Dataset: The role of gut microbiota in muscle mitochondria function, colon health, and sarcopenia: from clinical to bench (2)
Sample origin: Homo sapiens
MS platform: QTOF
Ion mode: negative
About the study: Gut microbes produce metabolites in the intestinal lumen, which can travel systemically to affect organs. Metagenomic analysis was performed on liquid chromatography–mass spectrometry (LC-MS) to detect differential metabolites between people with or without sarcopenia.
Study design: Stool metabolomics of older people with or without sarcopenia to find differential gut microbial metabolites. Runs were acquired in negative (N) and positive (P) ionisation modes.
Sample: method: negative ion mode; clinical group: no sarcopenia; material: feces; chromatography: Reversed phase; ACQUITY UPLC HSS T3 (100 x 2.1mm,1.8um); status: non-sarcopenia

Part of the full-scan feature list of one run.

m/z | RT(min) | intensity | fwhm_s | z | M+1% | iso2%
189.957 | 0.68 | 3.3e3 | 2 | - | - | -
145.098 | 0.69 | 2.5e3 | 6 | - | - | -
61.989 | 0.69 | 2.1e3 | 3 | - | - | -
365.031 | 0.69 | 1.5e3 | 4 | - | - | -
143.991 | 0.70 | 3.4e3 | 3 | - | - | -
141.017 | 0.70 | 6.6e4 | 3 | 1 | 3 | -
320.997 | 0.70 | 3.5e3 | 3 | - | - | -
463.008 | 0.70 | 2.7e3 | 3 | 1 | 21 | 20
223.020 | 0.70 | 2.4e3 | 3 | - | - | -
156.991 | 0.71 | 3.0e4 | 3 | 1 | 3 | -
59.015 | 0.71 | 1.7e4 | 3 | - | - | -
478.982 | 0.71 | 5.1e3 | 3 | 1 | 19 | 30
434.947 | 0.71 | 4.4e3 | 2 | - | - | -
336.971 | 0.71 | 4.4e3 | 3 | - | - | -
494.956 | 0.71 | 3.4e3 | 3 | 1 | 23 | 43
418.973 | 0.71 | 3.2e3 | 2 | - | - | -
238.994 | 0.71 | 2.9e3 | 3 | - | - | -
352.945 | 0.71 | 2.7e3 | 2 | - | - | -
450.921 | 0.71 | 2.0e3 | 2 | - | - | -
516.950 | 0.71 | 1.7e3 | 2 | - | - | -
532.923 | 0.71 | 1.7e3 | 3 | - | - | -
159.966 | 0.71 | 1.5e3 | 3 | - | - | -
396.979 | 0.72 | 3.8e3 | 3 | 1 | 20 | 27
381.005 | 0.72 | 3.2e3 | 4 | 1 | 21 | 23
201.026 | 0.73 | 4.7e4 | 4 | 1 | 14 | 10
283.028 | 0.73 | 5.9e3 | 5 | 1 | 18 | 14
299.003 | 0.73 | 5.5e3 | 3 | 1 | 18 | 18
217.003 | 0.74 | 2.5e3 | 7 | - | - | -
78.960 | 0.74 | 1.5e4 | 3 | - | - | -
193.035 | 0.74 | 5.0e3 | 2 | 1 | 7 | -
176.981 | 0.74 | 4.3e3 | 2 | - | - | -
178.977 | 0.74 | 2.5e3 | 3 | - | - | -
104.036 | 0.74 | 1.9e3 | 4 | - | - | -
132.031 | 0.74 | 1.7e3 | 3 | - | - | -
146.046 | 0.75 | 2.3e4 | 3 | 1 | 4 | -
175.025 | 0.75 | 4.2e3 | 3 | - | - | -
116.973 | 0.75 | 3.4e3 | 3 | - | - | -
88.041 | 0.75 | 3.3e3 | 7 | - | - | -
215.033 | 0.75 | 2.7e3 | 2 | - | - | -
92.929 | 0.75 | 2.6e3 | 2 | - | - | -
108.903 | 0.75 | 2.3e3 | 2 | - | - | -
202.066 | 0.75 | 2.3e3 | 3 | - | - | -
110.985 | 0.75 | 2.0e3 | 3 | - | - | -
145.062 | 0.75 | 1.8e3 | 6 | - | - | -
94.926 | 0.75 | 1.8e3 | 2 | - | - | -
139.007 | 0.76 | 7.4e3 | 2 | - | - | -
168.028 | 0.76 | 2.4e3 | 4 | - | - | -
132.947 | 0.76 | 2.1e3 | 3 | - | - | -
184.002 | 0.77 | 4.0e3 | 4 | - | - | -
141.017 | 0.78 | 3.8e4 | 3 | - | - | -
156.991 | 0.78 | 2.8e4 | 2 | 1 | 3 | 5
434.947 | 0.78 | 3.1e3 | 2 | - | - | -
336.970 | 0.78 | 2.5e3 | 2 | - | - | -
352.945 | 0.78 | 2.3e3 | 2 | - | - | -
450.921 | 0.78 | 2.1e3 | 2 | - | - | -
238.994 | 0.78 | 1.7e3 | 2 | - | - | -
281.978 | 0.78 | 1.6e3 | 3 | - | - | -
418.973 | 0.78 | 1.5e3 | 3 | - | - | -
532.924 | 0.78 | 1.5e3 | 2 | - | - | -
59.015 | 0.79 | 1.7e4 | 4 | 1 | 3 | -
131.082 | 0.80 | 2.2e3 | 6 | - | - | -
114.056 | 0.81 | 6.7e3 | 3 | 1 | 7 | -
159.078 | 0.81 | 4.3e3 | 3 | - | - | -
119.035 | 0.81 | 3.2e3 | 3 | - | - | -
113.025 | 0.81 | 2.7e3 | 6 | - | - | -
71.014 | 0.81 | 2.2e3 | 4 | - | - | -
244.166 | 0.81 | 1.9e3 | 3 | - | - | -
202.072 | 0.82 | 3.2e4 | 2 | 1 | 7 | -
139.051 | 0.82 | 2.7e4 | 2 | 1 | 5 | -
120.064 | 0.82 | 1.2e4 | 5 | 1 | 6 | -
102.056 | 0.82 | 7.2e3 | 6 | 1 | 5 | -
95.062 | 0.82 | 6.4e3 | 2 | - | - | -
173.093 | 0.82 | 3.9e3 | 2 | - | - | -
101.025 | 0.82 | 2.9e3 | 4 | - | - | -
290.087 | 0.82 | 2.6e3 | 5 | 1 | 12 | -
118.051 | 0.82 | 2.4e3 | 6 | - | - | -
187.108 | 0.82 | 1.5e3 | 3 | - | - | -
149.046 | 0.82 | 1.5e3 | 3 | - | - | -
179.056 | 0.83 | 2.5e3 | 6 | - | - | -
266.124 | 0.83 | 1.7e3 | 2 | - | - | -
116.072 | 0.84 | 5.7e4 | 2 | 1 | 3 | -
221.067 | 0.84 | 3.4e3 | 3 | - | - | -
323.098 | 0.84 | 2.8e3 | 3 | 1 | 17 | -
260.077 | 0.84 | 2.4e3 | 4 | - | - | -
85.030 | 0.84 | 2.1e3 | 4 | - | - | -
193.035 | 0.84 | 2.1e3 | 3 | - | - | -
174.041 | 0.84 | 7.1e3 | 2 | - | - | -
175.025 | 0.84 | 6.3e3 | 3 | - | - | -
87.009 | 0.84 | 4.9e3 | 3 | - | - | -
133.015 | 0.84 | 4.5e3 | 3 | - | - | -
115.004 | 0.84 | 2.8e3 | 3 | - | - | -
172.062 | 0.84 | 2.5e3 | 3 | - | - | -
339.094 | 0.84 | 2.1e3 | 3 | - | - | -
359.074 | 0.84 | 2.1e3 | 3 | - | - | -
130.051 | 0.84 | 2.0e3 | 2 | - | - | -
161.045 | 0.84 | 1.8e3 | 3 | - | - | -
128.072 | 0.84 | 1.8e3 | 2 | - | - | -
419.130 | 0.84 | 1.7e3 | 2 | - | - | -
163.061 | 0.84 | 1.6e3 | 3 | - | - | -
205.035 | 0.84 | 1.6e3 | 5 | - | - | -
147.030 | 0.84 | 1.6e3 | 3 | - | - | -
193.072 | 0.84 | 1.5e3 | 4 | - | - | -
139.007 | 0.85 | 5.8e3 | 3 | - | - | -
128.036 | 0.85 | 4.8e3 | 4 | - | - | -
204.087 | 0.85 | 3.5e3 | 2 | - | - | -
111.020 | 0.86 | 3.4e3 | 4 | - | - | -
188.056 | 0.87 | 5.1e3 | 8 | 1 | 9 | -
135.031 | 0.87 | 2.4e3 | 5 | - | - | -
406.981 | 0.87 | 1.9e3 | 3 | - | - | -
201.025 | 0.88 | 3.7e3 | 2 | 1 | 22 | 14
217.003 | 0.89 | 5.1e3 | 3 | - | - | -
151.026 | 0.90 | 2.3e3 | 6 | - | - | -
146.966 | 0.91 | 2.6e3 | 7 | - | - | -
89.025 | 0.92 | 6.1e3 | 5 | - | - | -
78.959 | 0.94 | 1.9e4 | 9 | - | - | -
141.868 | 0.95 | 1.9e3 | 3 | - | - | -
160.842 | 0.95 | 1.5e3 | 3 | - | - | -
162.839 | 0.95 | 1.5e3 | 2 | - | - | -
160.044 | 0.99 | 4.2e3 | 6 | - | - | -
139.051 | 0.99 | 6.2e3 | 3 | - | - | -
249.978 | 0.99 | 3.2e3 | 7 | - | - | -
130.088 | 0.99 | 2.7e3 | 4 | - | - | -
95.062 | 0.99 | 2.0e3 | 3 | - | - | -
217.003 | 1.00 | 5.4e3 | 4 | 1 | 8 | -
201.025 | 1.00 | 1.5e3 | 4 | - | - | -
980.013 | 1.01 | 2.5e3 | 8 | - | - | -
221.025 | 1.01 | 2.1e3 | 5 | - | - | -
152.083 | 1.01 | 1.8e3 | 2 | - | - | -
189.957 | 1.02 | 3.0e3 | 7 | - | - | -
179.014 | 1.02 | 2.0e3 | 6 | - | - | -
197.808 | 1.10 | 8.8e3 | 2 | - | - | -
195.811 | 1.10 | 7.6e3 | 2 | - | - | -
160.842 | 1.10 | 6.2e3 | 2 | - | - | -
162.839 | 1.10 | 5.2e3 | 2 | - | - | -
199.805 | 1.10 | 3.9e3 | 2 | - | - | -
141.868 | 1.10 | 2.7e3 | 2 | - | - | -
143.865 | 1.10 | 2.0e3 | 2 | - | - | -
111.020 | 1.12 | 4.2e3 | 2 | - | - | -
204.087 | 1.12 | 2.1e3 | 2 | - | - | -
92.026 | 1.12 | 1.8e3 | 2 | - | - | -
148.043 | 1.12 | 1.6e3 | 2 | - | - | -
96.960 | 1.13 | 6.0e4 | 172 | - | - | -
135.031 | 1.13 | 2.5e4 | 2 | 1 | 4 | -
188.056 | 1.13 | 1.7e4 | 2 | 1 | 6 | -
180.067 | 1.13 | 8.7e3 | 2 | 1 | 8 | -
122.025 | 1.13 | 5.8e3 | 2 | - | - | -
78.035 | 1.13 | 5.0e3 | 2 | - | - | -
61.989 | 1.13 | 2.3e3 | 3 | - | - | -
144.066 | 1.13 | 1.8e3 | 2 | - | - | -
128.036 | 1.13 | 1.6e3 | 3 | - | - | -
151.026 | 1.14 | 4.4e4 | 3 | 1 | 3 | -
108.020 | 1.14 | 2.1e3 | 3 | - | - | -
160.044 | 1.14 | 3.9e4 | 3 | 1 | 6 | 3
116.054 | 1.14 | 8.0e3 | 3 | 1 | 5 | -
306.058 | 1.14 | 2.1e3 | 3 | - | - | -
243.062 | 1.14 | 1.7e3 | 3 | - | - | -
284.908 | 1.15 | 1.8e3 | 2 | - | - | -
168.047 | 1.18 | 3.6e3 | 3 | 1 | 10 | -
175.025 | 1.19 | 2.8e4 | 3 | 1 | 5 | -
131.035 | 1.19 | 2.4e3 | 3 | - | - | -
130.088 | 1.20 | 3.3e4 | 3 | 1 | 5 | -
157.014 | 1.20 | 1.0e4 | 4 | 1 | 6 | -
87.045 | 1.20 | 2.5e3 | 4 | - | - | -
285.880 | 1.24 | 1.6e3 | 3 | - | - | -
121.045 | 1.24 | 5.8e4 | 4 | 1 | 3 | 1
77.055 | 1.24 | 9.5e3 | 4 | 1 | 5 | -
281.886 | 1.24 | 4.6e3 | 4 | 1 | 6 | 100
102.028 | 1.24 | 3.9e3 | 4 | - | - | -
127.871 | 1.24 | 1.5e3 | 9 | - | - | -
117.020 | 1.25 | 7.7e3 | 4 | 1 | 6 | -
245.909 | 1.25 | 4.8e3 | 4 | 1 | 6 | 63
267.073 | 1.29 | 1.1e4 | 3 | 1 | 9 | -
98.957 | 1.38 | 1.8e3 | 204 | - | - | -
143.865 | 1.44 | 3.0e3 | 75 | - | - | -
251.078 | 1.45 | 2.2e3 | 5 | - | - | -
202.072 | 1.46 | 2.0e3 | 6 | - | - | -
215.887 | 1.54 | 2.0e3 | 5 | - | - | -
159.066 | 1.56 | 4.3e3 | 4 | 1 | 8 | -
181.037 | 1.59 | 2.2e3 | 4 | - | - | -
189.957 | 1.64 | 1.5e3 | 77 | - | - | -
131.035 | 1.72 | 3.9e3 | 4 | - | - | -
87.046 | 1.73 | 2.3e3 | 5 | - | - | -
141.868 | 1.78 | 4.1e3 | 76 | - | - | -
164.072 | 1.81 | 4.6e4 | 3 | 1 | 6 | -
147.046 | 1.81 | 2.3e3 | 3 | - | - | -
165.042 | 1.86 | 2.0e3 | 4 | - | - | -
241.083 | 1.87 | 2.3e3 | 4 | 1 | 14 | -
249.978 | 1.95 | 1.9e3 | 76 | - | - | -
131.035 | 2.03 | 1.7e3 | 4 | - | - | -
221.851 | 2.04 | 2.8e3 | 75 | - | - | -
218.103 | 2.06 | 5.1e3 | 3 | 1 | 9 | -
184.062 | 2.32 | 2.2e3 | 3 | - | - | -
195.053 | 2.32 | 2.7e3 | 3 | - | - | -
208.113 | 2.36 | 5.2e3 | 3 | 1 | 12 | -
129.056 | 2.37 | 4.9e3 | 5 | - | - | -
137.025 | 2.37 | 1.5e3 | 11 | - | - | -
203.083 | 2.38 | 4.7e3 | 3 | 1 | 14 | -
149.028 | 2.38 | 4.7e3 | 4 | - | - | -
127.871 | 2.38 | 1.6e3 | 9 | - | - | -
117.056 | 2.39 | 2.2e4 | 3 | 1 | 4 | -
125.874 | 2.39 | 2.5e3 | 9 | - | - | -
131.071 | 2.41 | 1.5e3 | 12 | - | - | -
198.033 | 2.43 | 4.5e3 | 3 | 1 | 9 | 32
143.071 | 2.52 | 3.3e3 | 5 | - | - | -
145.051 | 2.52 | 1.6e3 | 3 | - | - | -
144.045 | 2.54 | 2.0e3 | 4 | - | - | -
123.045 | 2.56 | 3.6e4 | 3 | 1 | 7 | -
121.029 | 2.56 | 1.1e4 | 3 | - | - | -
291.899 | 2.56 | 4.2e3 | 3 | 1 | 12 | 51
165.020 | 2.56 | 3.3e3 | 3 | - | - | -
325.860 | 2.56 | 3.1e3 | 3 | - | - | -
327.859 | 2.56 | 2.9e3 | 3 | 1 | 13 | 32
93.035 | 2.56 | 1.7e3 | 3 | - | - | -
122.036 | 2.56 | 1.6e3 | 3 | - | - | -
129.056 | 2.56 | 7.4e3 | 4 | 1 | 6 | -
324.023 | 2.60 | 1.6e3 | 3 | - | - | -
253.038 | 2.63 | 2.3e3 | 5 | 2 | 20 | -
157.087 | 2.70 | 8.9e3 | 3 | 1 | 8 | -
178.054 | 2.75 | 3.2e3 | 4 | - | - | -
137.061 | 2.79 | 3.5e3 | 3 | 1 | 10 | -
181.050 | 2.79 | 3.1e3 | 3 | - | - | -
343.923 | 3.03 | 2.0e3 | 3 | - | - | -
183.083 | 3.04 | 9.1e4 | 3 | 1 | 6 | 1
139.092 | 3.04 | 5.2e3 | 3 | 1 | 10 | -
345.920 | 3.04 | 1.8e3 | 3 | - | - | -
182.076 | 3.05 | 2.1e3 | 3 | - | - | -
229.098 | 3.08 | 7.3e3 | 3 | 1 | 14 | -
159.066 | 3.08 | 2.0e3 | 3 | - | - | -
87.046 | 3.09 | 2.8e4 | 3 | 1 | 3 | -
151.040 | 3.11 | 5.7e3 | 3 | - | - | -
107.051 | 3.11 | 2.7e3 | 3 | - | - | -
311.881 | 3.11 | 2.6e3 | 3 | - | - | -
313.878 | 3.11 | 2.2e3 | 3 | - | - | -
109.030 | 3.11 | 1.7e3 | 4 | - | - | -
229.098 | 3.17 | 1.7e3 | 3 | - | - | -
241.108 | 3.23 | 4.0e3 | 3 | - | - | -
285.171 | 3.25 | 5.6e4 | 3 | 1 | 11 | 1
321.147 | 3.25 | 7.7e3 | 3 | 1 | 14 | 33
446.012 | 3.25 | 3.5e3 | 3 | 1 | 17 | 79
348.166 | 3.25 | 3.1e3 | 3 | 1 | 17 | -
61.989 | 3.25 | 2.9e3 | 4 | - | - | -
410.035 | 3.25 | 2.0e3 | 3 | - | - | -
305.069 | 3.26 | 8.1e3 | 3 | 1 | 10 | -
381.191 | 3.29 | 1.8e3 | 3 | - | - | -
207.066 | 3.34 | 2.0e3 | 3 | - | - | -
131.071 | 3.35 | 2.4e4 | 3 | 1 | 5 | -
222.077 | 3.35 | 5.5e3 | 3 | 1 | 10 | -
85.066 | 3.35 | 2.9e3 | 3 | - | - | -
125.874 | 3.35 | 1.8e3 | 9 | - | - | -
377.135 | 3.37 | 2.6e3 | 3 | 1 | 20 | -
201.113 | 3.40 | 1.6e3 | 3 | - | - | -
131.071 | 3.44 | 1.8e4 | 3 | 1 | 6 | -
261.134 | 3.46 | 1.6e3 | 3 | - | - | -
544.243 | 3.50 | 2.7e3 | 3 | 1 | 25 | -
190.051 | 3.53 | 1.6e4 | 3 | 1 | 8 | -
146.062 | 3.53 | 6.2e3 | 3 | 1 | 8 | -
239.093 | 3.54 | 4.9e3 | 3 | 1 | 11 | -
131.071 | 3.54 | 4.4e3 | 3 | 1 | 7 | -
209.046 | 3.57 | 2.0e3 | 10 | - | - | -
159.066 | 3.58 | 2.8e3 | 3 | - | - | -
241.108 | 3.60 | 8.1e3 | 3 | 1 | 13 | -
197.118 | 3.60 | 2.6e3 | 3 | - | - | -
119.053 | 3.60 | 1.8e3 | 18 | - | - | -
530.227 | 3.63 | 2.1e3 | 3 | 1 | 28 | -
243.124 | 3.66 | 7.9e3 | 3 | 1 | 12 | -
165.056 | 3.67 | 7.8e4 | 3 | 1 | 6 | -
325.897 | 3.67 | 4.4e3 | 4 | 1 | 11 | 92
145.087 | 3.67 | 3.0e3 | 24 | - | - | -
321.145 | 3.67 | 2.0e3 | 3 | - | - | -
461.144 | 3.69 | 1.5e3 | 3 | 1 | 26 | -
241.108 | 3.70 | 7.1e3 | 3 | 1 | 9 | -
227.129 | 3.70 | 1.6e3 | 3 | - | - | -
217.003 | 3.74 | 2.6e3 | 127 | - | - | -
219.978 | 3.74 | 1.7e3 | 83 | - | - | -
173.082 | 3.76 | 3.2e3 | 3 | - | - | -
311.150 | 3.77 | 1.6e3 | 3 | - | - | -
165.056 | 3.79 | 4.6e3 | 3 | 1 | 10 | -
347.149 | 3.79 | 1.6e3 | 3 | - | - | -
257.009 | 3.84 | 3.3e3 | 7 | 1 | 15 | -
283.155 | 3.84 | 1.6e3 | 3 | - | - | -
209.082 | 3.87 | 2.4e3 | 3 | - | - | -
164.836 | 3.93 | 2.3e3 | 168 | - | - | -
121.066 | 3.94 | 6.7e4 | 3 | 1 | 5 | -
119.051 | 3.94 | 2.1e4 | 3 | 1 | 8 | -
455.982 | 3.94 | 3.8e3 | 4 | 1 | 19 | 53
223.014 | 3.94 | 2.1e3 | 4 | - | - | -
187.037 | 3.94 | 1.7e3 | 4 | - | - | -
165.056 | 3.94 | 6.0e5 | 3 | 1 | 7 | -
331.119 | 3.94 | 7.2e4 | 2 | 1 | 12 | 2
325.897 | 3.94 | 1.8e4 | 3 | 1 | 9 | 86
197.808 | 3.94 | 1.4e4 | 130 | - | - | -
195.811 | 3.94 | 1.2e4 | 130 | - | - | -
106.043 | 3.94 | 9.7e3 | 3 | 1 | 8 | -
160.842 | 3.94 | 9.4e3 | 190 | - | - | -
162.839 | 3.94 | 8.3e3 | 155 | - | - | -
199.805 | 3.94 | 6.6e3 | 142 | - | - | -
210.041 | 3.94 | 6.3e3 | 3 | 1 | 10 | -
353.100 | 3.94 | 5.0e3 | 3 | 1 | 16 | -
329.891 | 3.94 | 4.1e3 | 4 | 1 | 12 | 11
329.102 | 3.94 | 3.8e3 | 3 | 1 | 19 | -
250.033 | 3.94 | 2.9e3 | 3 | 1 | 13 | -
309.134 | 3.94 | 2.4e3 | 6 | 1 | 17 | -
285.005 | 3.94 | 1.9e3 | 4 | - | - | -
98.067 | 4.00 | 8.5e4 | 3 | 1 | 4 | -
156.072 | 4.00 | 7.1e4 | 3 | 1 | 6 | 1
112.082 | 4.00 | 5.9e3 | 4 | 1 | 8 | -
316.913 | 4.00 | 2.1e3 | 3 | - | - | -
347.149 | 4.01 | 2.9e3 | 3 | 1 | 19 | -
97.060 | 4.01 | 2.6e3 | 4 | - | - | -
155.065 | 4.01 | 2.2e3 | 4 | - | - | -
318.909 | 4.01 | 2.2e3 | 3 | - | - | -
174.056 | 4.07 | 1.9e3 | 4 | - | - | -
423.119 | 4.07 | 1.5e3 | 3 | 1 | 43 | -
204.067 | 4.08 | 6.4e4 | 3 | 1 | 8 | 1
220.061 | 4.08 | 1.4e4 | 4 | 1 | 11 | -
158.061 | 4.08 | 6.3e3 | 3 | 1 | 11 | -
144.045 | 4.08 | 6.3e3 | 4 | 1 | 9 | -
328.931 | 4.08 | 2.8e3 | 3 | - | - | -
128.051 | 4.08 | 2.4e3 | 4 | 1 | 18 | -
146.061 | 4.08 | 1.9e3 | 4 | - | - | -
249.051 | 4.08 | 2.1e3 | 4 | - | - | -
101.061 | 4.12 | 1.4e4 | 3 | 1 | 5 | -
143.865 | 4.13 | 1.8e3 | 47 | - | - | -
141.868 | 4.15 | 2.5e3 | 67 | - | - | -
367.212 | 4.17 | 9.6e3 | 3 | 1 | 16 | -
347.113 | 4.19 | 9.5e3 | 3 | 1 | 15 | -
181.050 | 4.19 | 2.1e3 | 3 | - | - | -
410.109 | 4.19 | 1.7e3 | 3 | 1 | 25 | -
436.001 | 4.19 | 1.5e3 | 3 | - | - | -
209.082 | 4.26 | 2.0e3 | 3 | - | - | -
101.061 | 4.27 | 3.1e4 | 3 | 1 | 4 | -
165.041 | 4.28 | 1.6e3 | 3 | - | - | -
289.905 | 4.28 | 1.5e3 | 3 | - | - | -
345.134 | 4.28 | 2.7e3 | 3 | 1 | 20 | -
317.139 | 4.29 | 2.4e3 | 3 | 1 | 18 | -
385.168 | 4.30 | 1.5e3 | 3 | - | - | -
165.072 | 4.33 | 2.3e4 | 3 | 1 | 10 | -
121.082 | 4.33 | 1.4e4 | 3 | 1 | 8 | -
241.014 | 4.38 | 6.3e3 | 8 | 1 | 14 | -
157.087 | 4.39 | 3.3e3 | 10 | 1 | 10 | -
278.990 | 4.41 | 2.2e4 | 3 | 1 | 11 | 6
235.000 | 4.41 | 2.1e4 | 3 | 1 | 8 | 7
174.997 | 4.41 | 4.4e3 | 4 | - | - | -
150.002 | 4.41 | 2.2e3 | 3 | - | - | -
187.098 | 4.42 | 7.3e3 | 3 | 1 | 11 | -
235.139 | 4.48 | 5.3e3 | 3 | 1 | 15 | -
269.045 | 4.50 | 1.9e3 | 6 | 1 | 19 | -
121.029 | 4.50 | 1.7e3 | 4 | - | - | -
241.144 | 4.50 | 1.6e3 | 3 | - | - | -
677.280 | 4.53 | 1.6e3 | 3 | 1 | 36 | -
209.949 | 4.53 | 1.7e3 | 18 | - | - | -
489.139 | 4.53 | 1.5e3 | 3 | - | - | -
159.102 | 4.59 | 5.1e3 | 23 | - | - | -
271.191 | 4.60 | 6.4e3 | 3 | 1 | 15 | -
295.886 | 4.60 | 1.9e3 | 3 | - | - | -
91.056 | 4.61 | 4.7e4 | 3 | 1 | 5 | -
317.150 | 4.61 | 8.4e3 | 3 | 1 | 18 | -
135.046 | 4.61 | 1.8e3 | 3 | - | - | -
217.048 | 4.62 | 1.5e3 | 3 | - | - | -
245.139 | 4.63 | 3.3e3 | 3 | - | - | -
153.092 | 4.64 | 3.0e3 | 3 | - | - | -
197.082 | 4.64 | 2.3e3 | 3 | - | - | -
283.118 | 4.72 | 2.0e3 | 4 | 1 | 17 | -
243.124 | 4.72 | 2.2e3 | 3 | - | - | -
625.278 | 4.73 | 2.0e3 | 5 | 1 | 39 | 41
589.303 | 4.74 | 8.4e4 | 4 | 1 | 27 | 9
199.098 | 4.74 | 1.1e4 | 3 | 1 | 8 | -
652.297 | 4.74 | 7.7e3 | 4 | 1 | 33 | 14
317.150 | 4.74 | 5.8e3 | 3 | 1 | 16 | -
155.108 | 4.74 | 3.2e3 | 3 | - | - | -
687.269 | 4.75 | 3.1e3 | 5 | 1 | 32 | 14
339.108 | 4.77 | 3.2e3 | 3 | 1 | 16 | -
541.246 | 4.80 | 2.9e3 | 3 | 1 | 25 | 11
301.144 | 4.92 | 5.8e3 | 3 | 1 | 19 | -
364.139 | 4.92 | 4.9e3 | 3 | 1 | 16 | -
541.246 | 4.92 | 4.4e3 | 3 | 1 | 26 | 11
337.120 | 4.92 | 2.1e3 | 3 | 1 | 25 | 45
597.273 | 4.95 | 4.2e4 | 3 | 1 | 23 | -
298.133 | 4.95 | 1.1e4 | 3 | 2 | 29 | -
555.226 | 4.96 | 1.2e4 | 3 | 1 | 21 | 6
259.816 | 4.98 | 1.9e3 | 125 | - | - | -
413.199 | 4.99 | 1.8e3 | 3 | 1 | 26 | -
201.113 | 5.03 | 2.2e3 | 3 | - | - | -
597.273 | 5.05 | 7.1e4 | 3 | 1 | 23 | 5
533.310 | 5.07 | 1.5e3 | 3 | 1 | 34 | -
661.285 | 5.08 | 2.0e3 | 3 | 1 | 41 | -
539.231 | 5.12 | 1.2e4 | 3 | 1 | 23 | 8
171.103 | 5.12 | 2.4e3 | 42 | - | - | -
79.958 | 5.14 | 3.6e3 | 178 | - | - | -
305.081 | 5.15 | 3.4e4 | 3 | 1 | 6 | 2
257.819 | 5.17 | 5.7e3 | 89 | - | - | -
255.822 | 5.17 | 5.6e3 | 169 | - | - | -
221.843 | 5.17 | 4.3e3 | 89 | - | - | -
219.846 | 5.18 | 7.1e3 | 88 | - | - | -
277.108 | 5.21 | 2.7e3 | 3 | 1 | 14 | -
539.230 | 5.27 | 9.4e3 | 3 | 1 | 25 | 10
609.236 | 5.29 | 4.2e3 | 4 | 1 | 29 | -
597.240 | 5.29 | 3.0e3 | 2 | 1 | 30 | 12
611.252 | 5.31 | 5.4e4 | 3 | 1 | 22 | 5
127.077 | 5.31 | 1.5e4 | 3 | 1 | 7 | -
